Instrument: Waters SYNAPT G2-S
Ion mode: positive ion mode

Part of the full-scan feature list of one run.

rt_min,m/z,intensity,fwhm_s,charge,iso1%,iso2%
11.78,141.067,2.6e2,40,-,-,-
11.78,587.248,2.0e2,23,-,-,-
11.83,245.100,1.2e3,240,-,-,-
11.83,136.113,8.9e2,146,-,-,-
11.83,818.771,4.3e2,76,-,-,-
11.83,190.098,3.2e2,89,-,-,-
11.83,204.125,2.9e2,61,-,-,-
11.91,373.121,1.4e3,36,-,-,-
11.91,332.331,1.4e3,243,-,-,-
11.91,282.221,8.6e2,165,-,-,-
11.91,436.857,8.2e2,120,-,-,-
11.91,285.131,7.4e2,133,-,-,-
11.91,150.103,7.2e2,178,-,-,-
11.91,175.133,6.6e2,186,-,-,-
11.91,441.108,6.1e2,32,-,-,-
11.91,546.822,4.5e2,105,-,-,-
11.91,179.118,4.0e2,56,-,-,-
11.91,360.361,3.5e2,40,-,-,-
11.91,789.599,3.5e2,63,-,-,-
11.91,557.093,3.0e2,48,-,-,-
11.91,187.145,2.7e2,40,-,-,-
11.91,829.724,2.7e2,52,-,-,-
11.91,317.137,2.6e2,85,-,-,-
11.97,357.147,2.4e3,40,1,19,-
11.97,257.136,1.5e3,235,-,-,-
11.97,230.248,1.4e3,226,-,-,-
11.97,485.302,1.3e3,16,-,-,-
11.97,166.098,7.7e2,174,-,-,-
11.97,152.119,6.7e2,158,-,-,-
11.97,425.133,4.9e2,45,-,-,-
11.97,302.079,4.0e2,48,-,-,-
11.97,262.181,3.9e2,28,-,-,-
11.97,761.600,2.7e2,60,-,-,-
12.03,469.327,9.6e2,33,1,40,-
12.03,669.464,9.0e2,20,2,108,-
12.03,285.203,7.9e2,96,-,-,-
12.03,384.847,6.2e2,36,-,-,-
12.03,359.207,6.2e2,61,-,-,-
12.03,247.168,5.8e2,43,-,-,-
12.03,259.115,4.9e2,101,-,-,-
12.03,838.838,4.6e2,53,-,-,-
12.03,719.525,4.4e2,89,-,-,-
12.03,134.072,4.2e2,145,-,-,-
12.03,520.819,4.2e2,72,-,-,-
12.03,681.269,2.1e2,45,-,-,-
12.11,261.110,1.5e3,255,-,-,-
12.11,167.080,6.1e2,165,-,-,-
12.11,389.095,4.9e2,45,-,-,-
12.11,376.217,4.4e2,226,-,-,-
12.11,692.831,3.8e2,60,-,-,-
12.11,333.156,3.8e2,23,-,-,-
12.11,149.024,3.6e2,72,-,-,-
12.11,229.105,3.5e2,45,-,-,-
12.11,465.172,3.3e2,53,-,-,-
12.11,166.135,2.6e2,32,-,-,-
12.11,832.682,2.5e2,32,-,-,-
12.11,203.130,2.3e2,25,-,-,-
12.17,179.064,1.3e3,247,-,-,-
12.17,271.188,1.1e3,206,-,-,-
12.17,130.066,5.4e2,218,-,-,-
12.17,103.076,4.8e2,158,-,-,-
12.17,377.211,4.5e2,88,-,-,-
12.17,156.081,3.9e2,45,-,-,-
12.17,194.130,3.8e2,73,-,-,-
12.17,102.128,3.6e2,65,-,-,-
12.17,155.155,3.4e2,93,-,-,-
12.17,399.246,3.3e2,21,-,-,-
12.17,429.318,3.0e2,16,-,-,-
12.17,312.260,2.8e2,20,-,-,-
12.17,426.831,2.7e2,48,-,-,-
12.17,593.220,2.5e2,69,-,-,-
12.25,317.121,2.3e3,251,-,-,-
12.25,125.083,2.2e3,238,-,-,-
12.25,187.126,1.2e3,246,-,-,-
12.25,421.232,5.7e2,73,-,-,-
12.25,177.114,5.4e2,230,-,-,-
12.25,289.068,4.9e2,96,-,-,-
12.25,100.076,4.5e2,68,-,-,-
12.25,371.125,4.5e2,16,-,-,-
12.25,157.086,3.4e2,81,-,-,-
12.25,489.193,3.3e2,76,-,-,-
12.30,273.094,1.8e3,226,-,-,-
12.30,375.214,1.7e3,235,-,-,-
12.30,271.152,1.2e3,85,-,-,-
12.30,817.666,6.5e2,153,-,-,-
12.30,430.243,4.0e2,45,-,-,-
12.30,165.103,4.0e2,215,-,-,-
12.30,776.794,3.2e2,88,-,-,-
12.30,284.331,3.1e2,40,-,-,-
12.30,375.250,2.8e2,28,-,-,-
12.30,464.859,2.6e2,41,-,-,-
12.30,362.149,2.4e2,49,-,-,-
12.38,144.082,7.3e2,60,-,-,-
12.38,734.805,5.6e2,60,-,-,-
12.38,147.092,5.0e2,158,-,-,-
12.38,193.133,4.5e2,110,-,-,-
12.38,305.156,4.4e2,113,-,-,-
12.38,229.069,4.4e2,218,-,-,-
12.38,533.220,4.4e2,145,-,-,-
12.38,241.178,3.6e2,36,-,-,-
12.38,175.127,3.6e2,23,-,-,-
12.38,151.099,2.9e2,28,-,-,-
12.44,137.108,1.0e3,198,-,-,-
12.44,218.108,8.5e2,215,-,-,-
12.44,139.087,5.0e2,90,-,-,-
12.44,283.225,4.8e2,80,-,-,-
12.44,682.796,4.7e2,36,-,-,-
12.44,218.920,4.3e2,106,-,-,-
12.44,333.152,4.2e2,36,-,-,-
12.44,118.066,4.1e2,23,-,-,-
12.44,282.279,3.7e2,25,-,-,-
12.44,184.111,3.5e2,36,-,-,-
12.44,801.692,3.2e2,76,-,-,-
12.44,307.189,3.2e2,36,-,-,-
12.44,780.153,3.2e2,25,-,-,-
12.44,173.108,3.0e2,43,-,-,-
12.44,319.129,2.4e2,40,-,-,-
12.44,401.216,2.3e2,33,-,-,-
12.50,122.097,1.7e3,235,-,-,-
12.50,354.285,7.2e2,183,-,-,-
12.50,457.273,7.1e2,57,-,-,-
12.50,164.119,6.2e2,206,-,-,-
12.50,151.087,5.1e2,166,-,-,-
12.50,329.194,4.0e2,148,-,-,-
12.50,148.113,3.6e2,105,-,-,-
12.50,327.228,3.4e2,41,-,-,-
12.50,195.124,3.4e2,48,-,-,-
12.50,327.249,3.0e2,20,-,-,-
12.50,844.785,2.9e2,28,-,-,-
12.50,377.178,2.2e2,43,-,-,-
12.58,537.354,3.3e3,32,-,-,-
12.58,521.380,2.2e3,16,-,-,-
12.58,162.103,8.9e2,113,-,-,-
12.58,125.071,6.2e2,154,-,-,-
12.58,719.537,5.6e2,45,-,-,-
12.58,287.147,4.7e2,206,-,-,-
12.58,705.519,4.4e2,45,-,-,-
12.58,172.112,3.6e2,116,-,-,-
12.64,279.094,1.6e3,238,1,24,-
12.64,138.103,1.1e3,218,-,-,-
12.64,174.082,7.7e2,211,-,-,-
12.64,761.565,7.2e2,48,1,56,-
12.64,582.866,5.3e2,48,-,-,-
12.64,734.813,5.2e2,16,-,-,-
12.64,133.077,3.7e2,178,-,-,-
12.64,577.246,3.5e2,36,-,-,-
12.64,733.538,3.3e2,60,-,-,-
12.64,273.131,2.9e2,61,-,-,-
12.72,685.202,4.0e3,20,-,-,-
12.72,686.201,3.0e3,17,1,37,-
12.72,712.234,7.6e2,17,-,-,-
12.72,216.128,7.0e2,48,-,-,-
12.72,421.145,6.2e2,28,-,-,-
12.72,585.297,6.1e2,25,3,99,-
12.72,787.586,5.8e2,57,-,-,-
12.72,382.316,5.5e2,56,-,-,-
12.72,136.088,5.5e2,57,-,-,-
12.72,705.504,5.1e2,45,-,-,-
12.72,639.978,4.7e2,28,-,-,-
12.72,360.363,4.6e2,48,-,-,-
12.72,229.105,4.5e2,50,-,-,-
12.72,149.108,4.3e2,148,-,-,-
12.72,134.072,3.4e2,28,-,-,-
12.72,435.167,3.1e2,101,-,-,-
12.72,130.160,2.8e2,28,-,-,-
12.77,705.130,4.0e3,20,1,57,62
12.77,123.093,1.4e3,226,-,-,-
12.77,600.669,1.2e3,13,-,-,-
12.77,243.121,1.1e3,235,-,-,-
12.77,585.993,1.0e3,25,3,58,-
12.77,625.300,7.6e2,32,-,-,-
12.77,634.651,7.2e2,20,-,-,-
12.77,615.681,5.6e2,25,-,-,-
12.77,649.659,5.5e2,32,-,-,-
12.77,845.694,5.4e2,185,-,-,-
12.77,108.081,5.4e2,215,-,-,-
12.77,136.022,5.1e2,60,-,-,-
12.77,579.351,5.1e2,23,-,-,-
12.77,600.308,5.0e2,23,-,-,-
12.77,749.443,4.7e2,15,-,-,-
12.77,251.125,4.0e2,56,-,-,-
12.77,303.105,3.6e2,33,-,-,-
12.77,277.106,3.6e2,25,-,-,-
12.77,771.603,3.4e2,36,-,-,-
12.77,279.194,3.3e2,28,-,-,-
12.85,273.167,3.4e3,231,-,-,-
12.85,361.147,1.4e3,134,-,-,-
12.85,158.097,1.1e3,231,-,-,-
12.85,331.209,1.0e3,231,-,-,-
12.85,565.993,9.8e2,15,-,-,-
12.85,355.283,9.6e2,170,-,-,-
12.85,595.947,8.5e2,20,-,-,-
12.85,258.279,8.0e2,235,-,-,-
12.85,135.004,7.4e2,73,-,-,-
12.85,605.634,6.8e2,15,-,-,-
12.85,620.309,6.4e2,53,-,-,-
12.85,580.671,6.3e2,17,-,-,-
12.85,187.095,6.2e2,169,-,-,-
12.85,576.643,4.1e2,20,-,-,-
12.85,161.108,3.3e2,45,-,-,-
12.91,663.452,2.9e3,25,-,-,-
12.91,590.623,1.1e3,32,3,74,-
12.91,570.622,8.3e2,32,-,-,-
12.91,830.416,7.9e2,23,1,44,-
12.91,556.643,7.1e2,32,3,133,-
12.91,581.276,6.8e2,23,-,-,-
12.91,551.318,6.0e2,42,3,80,-
12.91,571.656,5.8e2,23,-,-,-
12.91,610.624,5.5e2,28,3,65,-
12.91,350.256,5.1e2,65,-,-,-
12.91,377.213,4.5e2,28,-,-,-
12.91,333.150,4.2e2,25,-,-,-
12.91,359.203,4.2e2,48,-,-,-
12.91,536.978,4.0e2,28,3,133,-
12.91,727.504,4.0e2,37,-,-,-
12.91,178.160,3.7e2,90,-,-,-
12.91,596.617,3.6e2,17,-,-,-
12.97,360.243,1.3e3,240,-,-,-
12.97,174.128,1.2e3,231,-,-,-
12.97,800.412,7.2e2,33,2,94,-
12.97,808.402,6.9e2,37,2,85,-
12.97,541.969,6.4e2,28,3,119,-
12.97,139.915,6.3e2,61,-,-,-
12.97,289.068,5.7e2,20,-,-,-
12.97,107.061,4.5e2,226,-,-,-
12.97,150.978,4.2e2,65,-,-,-
12.97,178.134,3.9e2,48,-,-,-
12.97,114.894,3.9e2,113,-,-,-
12.97,771.456,3.8e2,23,-,-,-
12.97,779.145,3.2e2,45,-,-,-
12.97,547.291,3.0e2,28,-,-,-
12.97,136.049,3.0e2,73,-,-,-
13.05,764.376,9.0e2,24,-,-,-
13.05,705.420,7.1e2,20,2,54,-
13.05,822.425,6.3e2,28,2,85,-
13.05,735.415,5.8e2,21,-,-,-
13.05,555.949,5.7e2,37,-,-,-
13.05,430.388,5.5e2,40,-,-,-
13.05,521.968,5.4e2,17,-,-,-
13.11,734.373,1.4e3,17,2,48,-
13.11,778.402,1.1e3,21,-,-,-
13.11,123.941,7.5e2,42,-,-,-
13.11,575.950,7.3e2,25,-,-,-
13.11,536.645,7.3e2,20,-,-,-
13.11,441.298,6.2e2,70,-,-,-
13.11,313.235,5.6e2,68,-,-,-
13.11,691.397,5.6e2,21,-,-,-
13.11,713.907,4.4e2,25,-,-,-
13.11,665.297,3.4e2,42,-,-,-
13.11,557.091,3.4e2,32,-,-,-
13.11,429.320,3.2e2,37,-,-,-
13.19,102.128,3.3e3,17,-,-,-
13.19,230.141,2.8e3,29,-,-,-
13.19,483.178,2.7e3,17,1,19,-
13.19,232.897,2.2e3,61,-,-,-
13.19,148.087,1.5e3,60,-,-,-
13.19,248.871,1.4e3,45,-,-,-
13.19,165.114,1.2e3,44,-,-,-
13.19,712.360,1.1e3,17,-,-,-
13.19,720.348,9.1e2,17,-,-,-
13.19,112.896,8.7e2,17,-,-,-
13.19,756.386,8.7e2,20,2,86,-
13.19,639.379,8.7e2,21,-,-,-
13.19,231.121,8.6e2,97,-,-,-
13.19,669.380,7.4e2,12,-,-,-
13.19,742.361,7.2e2,25,2,113,-
13.19,384.845,7.1e2,42,-,-,-
13.19,504.846,7.1e2,42,-,-,-
13.19,690.851,5.9e2,21,-,-,-
13.19,786.383,5.9e2,42,2,139,-
13.19,255.121,5.8e2,73,-,-,-
13.19,370.868,5.6e2,98,-,-,-
13.19,438.856,5.5e2,61,-,-,-
13.19,661.390,5.2e2,33,-,-,-
13.19,243.942,5.1e2,53,-,-,-
13.19,264.844,5.1e2,80,-,-,-
13.19,178.123,4.9e2,121,-,-,-
13.19,740.755,4.7e2,37,-,-,-
13.19,845.703,4.6e2,37,-,-,-
13.19,292.073,4.2e2,57,-,-,-
13.25,103.956,4.1e3,108,-,-,-
13.25,128.144,3.2e3,17,-,-,-
13.25,194.118,3.0e3,17,-,-,-
13.25,122.925,2.9e3,17,-,-,-
13.25,105.955,2.1e3,20,-,-,-
13.25,216.923,1.3e3,120,-,-,-
13.25,436.858,1.2e3,37,-,-,-
13.25,274.873,1.1e3,17,-,-,-
13.25,750.784,1.1e3,17,-,-,-
13.25,326.887,1.0e3,13,-,-,-
13.25,656.794,9.9e2,17,-,-,-
13.25,146.981,9.7e2,97,-,-,-
13.25,478.835,8.5e2,17,-,-,-
13.25,244.924,8.0e2,17,-,-,-
13.25,234.894,7.9e2,65,-,-,-
13.25,817.661,7.9e2,33,-,-,-
13.25,190.912,6.8e2,24,-,-,-
13.25,166.098,6.8e2,50,-,-,-
13.25,260.897,6.7e2,53,-,-,-
13.25,452.831,6.7e2,45,-,-,-
13.25,107.967,6.4e2,44,-,-,-
13.25,588.806,6.0e2,28,-,-,-
13.25,683.408,5.7e2,28,-,-,-
13.25,488.872,5.3e2,21,-,-,-
13.25,449.197,4.1e2,64,-,-,-
13.33,140.069,4.2e3,24,-,-,-
13.33,144.983,2.5e3,133,-,-,-
13.33,247.167,1.9e3,20,-,-,-
13.33,371.162,1.2e3,20,-,-,-
13.33,189.114,8.6e2,20,-,-,-
13.45,108.962,2.2e3,20,-,-,-
13.45,156.891,1.9e3,16,-,-,-
13.45,133.064,1.2e3,25,-,-,-
13.45,109.970,1.2e3,20,-,-,-
13.45,132.955,1.1e3,31,-,-,-
13.45,197.917,1.0e3,16,-,-,-
13.45,134.955,5.5e2,16,-,-,-
13.45,107.961,5.2e2,20,-,-,-
13.45,272.880,3.5e2,20,-,-,-
13.52,184.886,2.6e3,16,-,-,-
13.52,213.890,1.2e3,24,-,-,-
13.52,139.925,1.0e3,16,-,-,-
13.52,185.885,6.3e2,24,-,-,-
13.52,241.888,4.3e2,24,-,-,-
13.58,149.952,7.0e2,21,-,-,-
13.58,127.979,4.0e2,20,-,-,-
13.58,246.860,3.8e2,31,-,-,-
13.58,221.894,3.5e2,44,-,-,-
13.58,139.964,3.1e2,44,-,-,-
13.66,160.964,5.5e2,44,-,-,-
13.66,102.014,5.1e2,44,-,-,-
13.66,261.854,3.9e2,28,-,-,-
13.72,141.959,3.8e3,36,-,-,-
13.72,111.969,1.0e3,31,-,-,-
13.72,357.841,6.9e2,44,-,-,-
13.72,193.931,6.6e2,32,-,-,-
13.72,258.864,4.5e2,39,-,-,-
13.72,112.980,3.3e2,32,-,-,-
13.79,158.962,3.1e3,41,-,-,-
13.79,135.992,8.0e2,36,-,-,-
13.79,217.861,5.7e2,59,-,-,-
13.79,295.837,5.4e2,28,-,-,-
13.79,145.930,4.0e2,47,-,-,-
13.79,193.940,3.7e2,32,-,-,-
13.79,325.871,3.5e2,39,-,-,-
13.79,189.942,3.2e2,20,-,-,-
13.79,162.937,3.1e2,20,-,-,-
13.79,172.410,2.8e2,39,-,-,-
13.79,186.956,2.7e2,28,-,-,-
13.79,347.815,2.7e2,63,-,-,-
13.79,135.946,2.0e2,32,-,-,-
13.85,114.972,2.4e3,43,-,-,-
13.85,131.951,1.3e3,55,-,-,-
13.85,172.978,1.3e3,60,-,-,-
13.85,219.898,8.5e2,32,-,-,-
13.85,192.923,6.7e2,47,-,-,-
13.85,291.863,4.5e2,20,-,-,-
13.85,110.961,4.5e2,47,-,-,-
13.85,187.406,3.4e2,23,-,-,-
13.85,173.869,3.4e2,32,-,-,-
13.85,136.463,3.0e2,20,-,-,-
13.85,238.938,3.0e2,31,-,-,-
13.85,284.850,3.0e2,51,-,-,-
13.85,315.842,2.7e2,36,-,-,-
13.85,347.852,2.6e2,28,-,-,-
13.85,271.859,2.5e2,28,-,-,-
13.85,212.397,1.9e2,20,-,-,-
13.91,262.858,1.6e3,44,-,-,-
13.91,275.889,1.3e3,55,-,-,-
13.91,234.863,1.3e3,36,-,-,-
13.91,101.940,1.0e3,52,-,-,-
13.91,124.957,9.7e2,63,-,-,-
13.91,258.887,8.6e2,32,-,-,-
13.91,218.867,8.5e2,36,-,-,-
13.91,276.884,7.8e2,36,-,-,-
13.91,219.931,7.6e2,28,-,-,-
13.91,228.885,6.8e2,15,-,-,-
13.91,348.886,5.6e2,52,-,-,-
13.91,151.946,4.7e2,24,-,-,-
13.91,146.953,4.2e2,44,-,-,-
13.91,453.783,4.2e2,44,-,-,-
13.91,194.939,3.0e2,43,-,-,-
13.91,221.163,2.7e2,20,-,-,-
13.91,156.967,2.6e2,52,-,-,-
13.91,129.956,2.5e2,44,-,-,-
13.91,219.415,2.2e2,23,-,-,-
13.91,232.866,2.1e2,34,-,-,-
13.91,305.862,2.0e2,51,-,-,-
13.91,367.893,2.0e2,60,-,-,-
13.91,269.973,1.8e2,47,-,-,-
13.99,196.913,1.5e3,47,-,-,-
13.99,411.757,1.2e3,39,1,32,-
13.99,172.862,7.1e2,23,-,-,-
13.99,348.888,6.7e2,31,-,-,-
13.99,169.933,4.9e2,43,-,-,-
13.99,226.965,3.3e2,51,-,-,-
13.99,185.894,3.0e2,60,-,-,-
14.04,192.932,8.1e2,34,-,-,-
14.04,303.883,5.2e2,47,-,-,-
14.04,226.394,4.2e2,36,2,47,-
